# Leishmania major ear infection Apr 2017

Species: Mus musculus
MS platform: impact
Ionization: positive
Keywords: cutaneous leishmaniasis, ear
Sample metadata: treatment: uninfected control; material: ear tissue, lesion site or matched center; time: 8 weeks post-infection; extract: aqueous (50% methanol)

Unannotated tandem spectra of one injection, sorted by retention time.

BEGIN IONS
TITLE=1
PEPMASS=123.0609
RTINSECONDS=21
78.0418 7
80.0571 67
94.0554 1
95.0573 4
96.0511 17
105.0508 2
123.0615 100
END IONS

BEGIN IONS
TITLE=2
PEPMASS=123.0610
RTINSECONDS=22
78.0419 13
80.0571 65
81.0576 3
93.0548 2
95.0552 2
96.0510 13
106.0361 5
123.0607 100
END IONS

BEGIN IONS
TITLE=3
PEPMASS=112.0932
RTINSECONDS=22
82.0619 2
83.0678 7
93.0529 2
94.0467 2
95.0671 100
96.0715 10
112.0933 14
END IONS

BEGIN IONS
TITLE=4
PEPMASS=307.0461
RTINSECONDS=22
76.0298 58
80.0555 15
84.0518 100
85.0458 10
86.1025 11
91.0617 17
102.0636 13
109.0835 12
112.0984 9
119.0543 9
123.0490 22
126.0286 26
130.0559 17
136.0809 11
136.9332 13
142.0366 8
144.9855 8
154.9480 11
162.0280 16
164.0195 9
175.0090 14
175.1185 11
179.0544 12
182.0860 13
183.0195 8
199.9898 8
207.0291 9
307.0465 29
END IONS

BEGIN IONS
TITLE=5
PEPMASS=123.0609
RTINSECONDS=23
77.0443 2
78.0419 8
80.0569 69
81.0606 2
96.0510 21
106.0372 3
123.0613 100
END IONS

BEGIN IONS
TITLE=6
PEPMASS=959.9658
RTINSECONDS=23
104.1122 20
116.0771 16
130.1017 18
159.0293 17
169.9893 22
175.1232 88
176.1300 16
180.9096 11
181.0417 11
185.9632 13
201.9399 48
203.9356 28
227.1151 13
230.1047 14
268.0539 23
304.8341 13
307.0474 29
320.8329 13
336.7804 12
348.9255 14
358.8425 11
463.8302 11
468.8742 12
514.7921 13
586.7273 12
707.6095 12
807.9955 11
959.9662 100
END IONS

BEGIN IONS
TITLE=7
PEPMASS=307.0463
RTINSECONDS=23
76.0286 78
83.0668 10
84.0512 100
84.0877 8
85.0444 10
86.0320 8
86.9984 7
91.0618 10
92.0690 8
108.0595 7
113.0196 8
115.9726 8
116.0206 9
119.0584 11
123.0454 12
126.0229 7
128.0747 8
130.0529 14
131.0120 9
131.0651 9
131.9977 8
136.0385 9
136.0826 20
137.0462 10
142.0573 9
168.0018 7
231.0453 10
233.9364 8
END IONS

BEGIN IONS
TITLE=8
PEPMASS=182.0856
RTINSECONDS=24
76.9731 4
81.0406 4
84.0532 3
86.1044 5
91.0609 100
92.0623 6
94.0476 4
95.0562 36
103.0596 3
105.0490 10
107.0267 4
107.0560 10
118.0699 7
119.0543 48
123.0035 5
123.0492 32
125.0047 6
131.9776 5
136.0813 78
137.0842 11
147.0476 12
148.0466 3
154.9501 3
156.0869 4
165.0580 11
172.9551 6
174.9417 3
182.0858 12
END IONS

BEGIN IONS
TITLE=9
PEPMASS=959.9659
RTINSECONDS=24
158.0944 11
169.9924 10
174.9120 10
175.1057 15
175.1254 63
180.9037 9
185.9641 35
196.8802 15
201.9344 13
203.9335 11
209.0524 9
230.0982 11
247.9361 13
268.0456 10
280.0135 9
291.0702 12
307.0504 20
337.8650 10
346.0516 9
354.8572 9
452.7720 12
468.8750 15
488.2245 13
581.8439 9
635.1501 18
807.9926 20
922.0025 9
959.9744 100
END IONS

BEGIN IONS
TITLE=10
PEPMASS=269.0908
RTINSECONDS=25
93.0511 7
95.0679 3
110.0414 6
119.0412 3
121.0454 13
122.0459 2
132.0832 4
137.0510 100
138.0548 7
139.0561 14
140.0578 2
154.9448 3
END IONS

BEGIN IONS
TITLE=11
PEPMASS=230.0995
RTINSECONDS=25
82.0571 14
84.0513 41
85.0204 16
85.0363 19
86.1007 14
88.0492 17
90.9559 33
93.0488 24
95.0700 19
96.0862 13
100.0297 67
100.0822 14
106.0568 28
114.9770 23
116.0764 14
118.0918 90
127.0374 100
131.0547 13
136.9366 21
142.0918 76
143.0283 21
156.9794 19
158.0163 24
168.9751 13
172.9549 27
176.0274 40
186.9712 20
230.0989 17
END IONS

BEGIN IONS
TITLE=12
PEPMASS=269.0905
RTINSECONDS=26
93.0512 7
94.0475 4
110.0409 5
119.0404 6
121.0448 14
132.0811 3
136.9355 4
137.0513 100
138.0544 10
139.0550 30
172.9576 3
174.9872 2
190.9670 3
END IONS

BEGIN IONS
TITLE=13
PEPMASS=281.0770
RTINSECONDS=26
84.0518 30
84.0892 34
90.0624 16
91.0612 14
98.9789 13
100.9804 16
103.0615 27
107.0578 14
110.0433 16
111.0803 13
115.9619 16
116.9965 19
120.0877 39
134.9749 20
152.0584 74
153.0457 100
154.0291 14
159.0564 17
188.9289 41
192.8923 19
203.9387 14
204.9352 16
206.0082 13
221.0130 17
221.0316 16
234.9547 24
235.9728 14
238.9385 19
END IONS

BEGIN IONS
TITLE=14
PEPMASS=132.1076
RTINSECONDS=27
85.0552 9
86.1032 100
87.0619 7
87.1066 4
90.0624 28
103.0602 4
114.0723 2
132.1062 4
END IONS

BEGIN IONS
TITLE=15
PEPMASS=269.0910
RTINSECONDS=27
86.1033 5
93.0528 5
94.0466 5
110.0404 4
118.9257 2
119.0400 5
121.0451 11
136.0677 2
137.0511 100
138.0552 7
139.0560 14
154.9497 3
155.9813 2
172.9557 3
173.9870 2
END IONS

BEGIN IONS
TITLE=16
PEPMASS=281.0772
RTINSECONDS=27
83.0908 13
84.0529 27
90.0616 28
91.0595 16
106.0555 18
118.9254 13
120.0877 17
130.0562 11
135.0375 13
136.9393 16
139.0565 14
147.0809 15
148.0636 11
150.0642 17
150.0822 15
152.0375 38
152.0611 65
153.0465 100
172.9576 30
178.9463 11
181.9859 17
188.9305 31
190.9649 29
193.9343 13
211.9519 13
221.0155 13
228.9152 15
246.9254 13
END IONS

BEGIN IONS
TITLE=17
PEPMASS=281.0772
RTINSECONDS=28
74.9400 12
84.0521 64
84.0887 15
94.9848 12
119.0552 12
120.0890 13
130.0546 13
133.0898 13
135.0274 14
137.0518 12
147.0556 12
151.0024 15
151.0859 12
152.0369 50
152.0619 100
153.0485 39
154.0301 23
154.0517 12
154.9455 17
158.0184 12
172.9582 24
178.0237 12
181.9979 12
183.0001 13
186.0148 14
190.9693 16
200.9472 15
264.9407 23
END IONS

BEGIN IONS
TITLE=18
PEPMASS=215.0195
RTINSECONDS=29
84.0508 90
84.0892 23
84.9676 100
85.9973 12
91.0645 15
95.0668 15
100.9927 14
102.9754 21
105.0473 24
108.0862 11
116.0799 16
118.9957 11
119.0106 12
121.9982 16
126.0330 12
130.0463 12
137.0239 18
140.0089 52
154.9480 17
158.0148 47
159.0240 15
162.0104 15
168.0010 12
175.0004 13
176.0046 11
176.0326 11
181.9823 11
204.0249 37
END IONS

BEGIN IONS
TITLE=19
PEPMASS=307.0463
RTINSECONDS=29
76.0293 53
83.0676 6
84.0515 100
85.0451 21
91.0626 14
95.0589 13
114.0435 6
116.0224 10
116.0763 5
119.0548 5
123.0490 5
130.0545 21
136.0809 21
139.0517 6
142.0340 8
144.0139 9
154.9443 8
162.0274 8
172.9579 9
177.0337 8
179.0541 7
190.9636 8
199.9957 5
231.0500 5
233.0613 6
235.0239 13
245.0704 8
301.9961 6
END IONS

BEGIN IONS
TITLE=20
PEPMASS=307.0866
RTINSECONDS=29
76.0284 37
80.0577 6
84.0517 100
85.0473 29
91.0595 10
95.0556 12
96.0497 6
108.0524 7
113.0398 7
119.0558 15
123.0500 10
130.0555 29
131.0525 10
136.0807 16
136.9340 6
140.0191 8
142.0377 8
145.0641 8
154.9451 8
158.0168 6
172.9533 12
179.0520 10
185.0425 16
187.0577 7
190.9634 7
231.0448 14
233.0627 6
245.0596 7
END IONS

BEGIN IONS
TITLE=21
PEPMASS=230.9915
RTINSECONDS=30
84.0514 41
84.0916 11
84.9653 42
85.0338 26
86.1035 31
88.0470 12
94.0573 10
98.0335 11
100.0277 19
108.0490 10
127.0385 100
129.0342 23
130.9828 13
140.0060 73
148.8311 17
156.9662 11
156.9842 11
158.0157 48
172.9574 11
173.9836 16
176.0254 20
179.9787 11
186.0131 12
186.1068 31
195.0567 14
199.9945 12
211.0215 15
222.0348 19
END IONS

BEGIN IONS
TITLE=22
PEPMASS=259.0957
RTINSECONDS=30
84.0512 100
84.9672 2
85.0383 2
86.1037 70
87.1030 4
98.9925 3
104.1123 2
112.0590 2
116.9821 2
119.0054 3
121.9993 2
125.0057 8
128.0359 3
128.9892 3
130.0551 46
131.0060 3
131.0545 4
132.0840 3
132.1081 14
132.9842 2
140.0084 13
155.9868 2
158.0154 7
162.0350 2
176.0361 3
184.0773 3
186.0093 3
204.0214 5
END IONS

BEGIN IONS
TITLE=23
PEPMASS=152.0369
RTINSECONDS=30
79.0314 9
82.0459 22
84.9676 9
86.9922 6
90.9554 6
92.0195 8
98.0032 7
100.0321 17
104.0041 11
105.0058 7
108.0241 12
108.0882 8
110.0417 100
110.9809 7
114.0333 8
115.0098 9
117.0174 9
118.0409 6
123.0243 8
128.0285 14
128.9917 9
131.9778 14
134.9471 17
135.0876 7
136.0439 7
136.0800 6
136.9325 8
147.9943 6
END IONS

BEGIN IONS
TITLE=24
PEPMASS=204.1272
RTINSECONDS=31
76.0482 25
77.0904 6
84.0509 21
84.0905 13
85.0354 100
89.9733 9
95.0208 5
96.0784 6
117.0607 18
118.0705 48
119.0720 8
120.9846 5
126.9824 6
128.9904 7
130.0634 15
139.0487 6
142.0696 10
142.9776 5
143.0740 10
144.1088 12
145.0561 8
146.0647 8
158.0147 6
158.9630 7
159.0836 8
184.9675 6
188.0735 25
204.1283 32
END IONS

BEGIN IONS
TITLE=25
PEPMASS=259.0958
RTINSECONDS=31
84.0513 100
84.9664 7
85.0553 3
86.1037 54
87.1093 2
118.0982 2
125.0078 3
130.0548 28
132.1061 16
136.9357 2
140.0040 3
158.0178 10
184.0753 2
204.0146 2
END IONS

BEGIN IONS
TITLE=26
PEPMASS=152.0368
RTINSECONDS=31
79.0031 8
79.0243 5
80.0430 6
82.0252 5
82.0512 11
83.0274 7
86.9981 5
92.0587 14
97.0082 6
99.0266 7
99.0478 5
100.0301 6
105.0089 14
107.0085 5
108.0839 5
110.0415 100
110.0663 7
111.0403 7
116.9348 6
118.0408 9
119.0051 5
122.0240 6
128.9193 5
128.9907 14
133.9828 6
135.0387 11
136.0919 6
147.0022 8
END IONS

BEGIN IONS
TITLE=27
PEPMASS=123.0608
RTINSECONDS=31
74.9845 1
77.0451 2
78.0417 11
80.0574 64
81.0466 4
81.0591 5
95.0570 3
96.0510 20
97.0555 2
105.0383 2
106.0336 3
121.0448 2
123.0608 100
END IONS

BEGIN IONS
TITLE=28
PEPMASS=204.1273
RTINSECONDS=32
83.0905 5
84.0516 16
85.0360 100
86.0388 6
91.0582 8
110.9715 4
117.0724 7
118.0703 33
118.0902 5
119.0040 5
123.0404 5
129.9963 4
130.0707 13
132.0854 12
140.0052 6
142.0703 10
143.0796 5
144.0907 11
146.0664 23
155.0679 4
163.9680 4
168.9920 5
170.0676 5
174.9919 10
176.9958 8
184.9737 10
188.0728 10
204.1271 22
END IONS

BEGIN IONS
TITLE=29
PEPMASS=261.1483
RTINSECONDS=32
82.0728 2
84.0508 22
84.9655 3
86.1034 100
88.9980 2
90.0646 3
100.0840 2
112.0897 2
114.0731 2
130.0558 12
132.0846 5
132.1061 15
136.9346 3
136.9594 2
137.0298 2
140.0038 2
153.0472 2
174.9771 2
176.9917 2
190.9685 4
197.9612 2
200.0001 4
211.0227 4
215.1437 4
227.9652 2
236.0705 2
245.0780 2
261.1484 6
END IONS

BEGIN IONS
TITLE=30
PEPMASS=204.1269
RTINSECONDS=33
76.0467 7
84.0506 8
85.0356 100
86.0369 12
88.9956 5
117.0611 6
118.0706 38
121.9945 8
125.0080 7
130.0692 16
132.0837 13
138.9941 6
142.0658 9
142.9739 6
143.0784 16
144.0858 35
145.0588 6
146.0254 6
146.0643 46
151.0255 7
158.1102 6
159.0959 15
160.0351 6
168.0022 5
170.0647 6
184.9725 10
188.0753 20
204.1278 30
END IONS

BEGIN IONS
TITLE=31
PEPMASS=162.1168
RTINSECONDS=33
80.9763 7
83.0207 8
84.0453 5
84.9672 25
98.9985 4
102.1001 16
103.0271 10
103.0466 30
118.9456 5
122.0244 5
133.0133 8
142.9921 7
151.0239 5
162.1173 100
END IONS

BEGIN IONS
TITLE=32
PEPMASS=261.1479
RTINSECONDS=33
84.0510 37
85.0551 9
86.1038 100
87.1077 3
115.0557 2
117.1098 2
119.0072 2
119.0571 2
124.9814 4
126.0221 3
132.0828 8
132.1056 18
137.0211 3
140.0016 3
155.0277 3
156.0347 3
164.9346 2
168.0024 3
172.9822 3
176.0275 3
190.9464 2
190.9676 5
193.0034 3
203.0566 3
204.0249 4
215.1460 3
236.9142 3
246.9200 4
END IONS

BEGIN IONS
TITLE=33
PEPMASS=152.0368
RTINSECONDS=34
79.0059 7
80.0568 10
81.0154 30
81.0386 7
86.9976 13
90.9100 10
92.9065 7
96.0495 8
96.9946 8
104.0003 7
105.0112 12
107.0408 7
109.0600 7
110.0409 100
110.0730 9
110.9778 9
111.9157 7
114.0100 10
115.0094 7
123.0163 17
126.0588 7
130.0576 11
134.0387 9
135.0354 17
136.0245 13
139.0119 8
146.0406 7
147.0020 18
END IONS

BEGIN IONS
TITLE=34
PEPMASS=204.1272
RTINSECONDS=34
84.0501 10
84.0859 10
85.0357 100
86.1038 9
91.0588 6
95.0249 6
112.0433 5
115.0606 10
117.0613 8
118.0713 29
119.0706 7
124.9996 6
130.0691 15
132.0845 17
133.0163 6
140.9870 5
143.0801 32
144.0896 17
145.0506 10
146.0661 34
146.9747 6
151.1306 5
159.0939 14
170.0655 9
174.9895 20
184.9818 7
188.0771 30
204.1277 37
END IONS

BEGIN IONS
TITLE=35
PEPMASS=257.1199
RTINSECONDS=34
78.1116 16
84.0506 100
84.0893 14
86.1027 60
98.9897 22
104.1165 26
121.9961 14
125.0026 17
128.0396 12
130.0556 79
132.1070 16
140.0093 12
143.0075 11
154.0213 14
158.0132 20
163.9722 11
168.0033 11
169.0030 16
174.9874 16
176.9740 11
185.9345 11
186.0160 16
190.9677 27
192.9944 11
205.9324 16
222.0376 20
237.9980 11
250.0293 15
END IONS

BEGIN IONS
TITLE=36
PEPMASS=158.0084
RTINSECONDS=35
76.9348 8
79.0060 49
81.0524 8
83.9978 9
84.9677 18
89.0011 11
92.0191 11
97.0126 56
97.9737 7
98.0674 9
99.0302 11
100.0346 9
100.0840 8
104.0004 12
105.0117 8
106.9967 22
112.0270 8
113.0065 13
113.9648 13
116.9804 22
118.9498 12
125.0080 20
133.9819 24
134.9437 13
140.1485 11
142.9901 100
143.9573 10
143.9817 10
END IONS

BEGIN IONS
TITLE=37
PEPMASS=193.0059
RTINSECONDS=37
74.9808 12
84.0523 25
84.9666 100
86.1034 27
88.9750 11
102.9744 34
103.0478 10
119.0300 14
120.9858 21
123.9708 27
128.9910 11
129.0262 10
131.9578 15
132.0187 15
133.0082 11
135.0484 11
144.9956 15
149.0877 12
153.9499 14
154.9371 9
165.0125 10
168.0717 11
172.9532 17
177.9851 12
181.9830 11
183.0230 13
188.9285 57
190.9789 13
END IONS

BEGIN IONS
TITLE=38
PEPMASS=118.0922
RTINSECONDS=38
77.0474 9
78.9817 7
84.9672 6
89.9473 7
90.0519 5
90.9116 6
91.0595 10
93.0732 11
94.9954 9
95.0572 9
97.0036 20
102.0658 6
102.9635 7
103.0606 60
103.9811 5
104.0020 49
105.0497 16
112.9880 11
113.0072 5
118.0926 100
END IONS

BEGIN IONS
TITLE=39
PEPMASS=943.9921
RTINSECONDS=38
137.0309 10
159.0327 26
160.0377 10
187.1093 10
236.0388 9
308.0570 8
313.0540 11
368.8146 6
405.7607 6
452.4914 9
458.7676 10
464.8576 10
467.8915 7
536.0709 6
547.3476 8
552.7858 7
597.3860 7
597.9774 7
606.3602 7
616.1140 8
649.2734 8
698.4008 7
745.2728 11
762.7256 7
793.7737 11
903.9257 6
910.7338 6
943.9896 100
END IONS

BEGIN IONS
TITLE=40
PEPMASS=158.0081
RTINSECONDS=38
74.9389 8
75.0707 9
79.0056 25
81.0748 8
84.0370 7
84.0532 13
90.9545 7
94.9230 7
96.9996 6
97.0139 39
100.0812 6
104.0028 26
104.9976 10
106.9991 30
113.0087 7
115.0638 8
115.9748 20
116.9806 15
125.0090 39
128.0533 8
133.9844 100
134.1597 8
134.9932 7
138.9682 8
142.9901 87
143.9864 8
151.9938 9
154.9445 9
END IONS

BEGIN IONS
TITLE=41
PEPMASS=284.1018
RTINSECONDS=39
84.0518 6
109.0584 5
110.0420 8
120.9398 2
129.0715 2
135.0350 21
135.0608 3
136.9373 3
152.0298 3
152.0613 100
153.0462 41
154.0490 4
154.0839 3
154.9488 3
158.0155 4
170.9954 3
175.0208 3
184.9856 3
188.9342 3
190.9658 3
192.9290 2
205.9446 3
214.9256 3
222.0028 5
252.9598 3
255.9994 2
260.9197 2
264.9056 3
END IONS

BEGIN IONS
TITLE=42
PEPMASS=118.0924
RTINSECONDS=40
79.0026 6
91.0603 10
92.0319 8
93.0726 10
95.0492 5
97.0009 31
103.0609 78
104.0020 100
105.0499 14
115.0100 17
118.0916 67
END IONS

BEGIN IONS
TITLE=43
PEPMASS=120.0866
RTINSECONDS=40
77.0470 4
78.9909 12
80.0566 3
83.0642 2
84.9675 5
87.9852 3
91.0613 26
93.0759 8
95.0567 7
97.0088 6
98.0005 2
101.0225 3
102.0549 3
102.0977 3
103.0604 100
105.0016 4
105.0506 20
115.0102 10
118.0692 5
120.0863 98
END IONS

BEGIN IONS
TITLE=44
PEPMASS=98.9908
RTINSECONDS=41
80.9820 15
80.9961 11
84.0537 9
97.0171 8
98.9914 100
END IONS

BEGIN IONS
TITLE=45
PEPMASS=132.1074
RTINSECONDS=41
79.0623 7
84.0536 3
84.9673 27
85.0559 4
86.1040 100
87.1085 7
90.0623 12
92.9090 4
94.9990 6
97.0017 5
99.0089 3
100.9966 5
102.9722 10
103.0399 4
103.0625 9
104.0034 12
104.8875 3
105.0560 2
105.9990 5
106.0334 4
107.9579 3
112.0596 2
113.0102 4
114.0026 5
115.9754 4
116.9705 4
118.9108 2
120.9855 2
END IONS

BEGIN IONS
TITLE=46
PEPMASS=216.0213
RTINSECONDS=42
74.9857 16
79.0620 15
84.0511 25
84.9671 100
97.0826 23
100.9974 19
102.9767 28
112.0318 14
118.9304 14
120.9872 17
128.9913 12
131.0414 16
137.0720 11
138.0540 13
140.9882 14
154.8901 12
167.0204 16
170.9234 12
173.9703 13
174.9955 32
176.9849 20
179.9502 16
184.9171 16
190.0121 13
192.9570 20
202.0213 15
205.9468 22
207.0111 16
END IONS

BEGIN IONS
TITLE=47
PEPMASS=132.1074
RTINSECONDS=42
74.9388 5
84.0532 13
84.9651 28
85.0541 10
86.0682 9
86.1042 100
87.0588 3
87.9970 7
88.9974 5
90.0625 13
92.9557 5
95.0158 5
97.0016 5
102.9800 11
103.0607 12
105.0558 11
106.0278 4
108.9192 6
113.0043 7
115.9470 4
116.0561 6
117.0648 5
120.9873 6
124.9792 10
132.1062 7
END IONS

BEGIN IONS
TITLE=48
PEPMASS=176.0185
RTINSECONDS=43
79.0075 17
84.9671 100
86.0088 18
86.0688 10
89.0453 8
97.0115 53
102.9771 34
107.0014 15
107.9572 9
116.9755 8
120.0264 9
120.9427 9
120.9588 8
122.0218 10
128.9940 13
130.1030 20
131.0203 10
131.9838 13
134.9998 10
137.0178 16
138.9558 15
140.0087 9
140.9688 10
142.9914 10
149.0173 10
156.9807 26
170.9665 13
172.9502 10
END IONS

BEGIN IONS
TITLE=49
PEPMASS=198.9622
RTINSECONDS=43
84.0883 12
90.9103 9
93.0552 13
94.0801 11
97.0157 20
108.9657 16
114.0212 13
120.9572 10
134.9496 16
139.0563 11
140.9640 9
146.9993 25
148.9751 13
154.9517 9
156.9775 20
158.9712 10
162.0639 11
172.9580 19
174.9857 100
175.9788 10
176.0184 9
176.9855 46
188.9780 22
190.9664 19
192.9822 27
193.9862 12
194.9769 9
194.9970 19
END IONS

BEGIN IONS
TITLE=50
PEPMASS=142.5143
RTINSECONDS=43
83.0301 6
84.0510 21
84.8700 6
84.9664 100
90.9559 11
94.9942 3
97.0137 5
97.9701 5
98.9863 6
102.9766 17
103.9797 10
104.0028 9
107.0519 6
110.9810 7
118.0400 8
120.9860 8
128.9920 5
136.9604 6
138.9541 5
END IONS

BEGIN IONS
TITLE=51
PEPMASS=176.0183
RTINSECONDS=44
84.0517 17
84.9655 100
86.9840 13
89.0033 15
95.0146 16
97.0061 18
100.9937 34
102.9776 18
103.0123 18
109.0496 15
110.9228 14
115.0115 16
116.0741 26
120.9881 15
124.0297 25
130.1005 40
134.9890 13
135.0096 12
138.9333 12
138.9554 15
144.9811 16
154.9408 17
156.9664 62
157.0730 16
159.0369 14
168.9669 14
170.9609 12
172.9691 18
END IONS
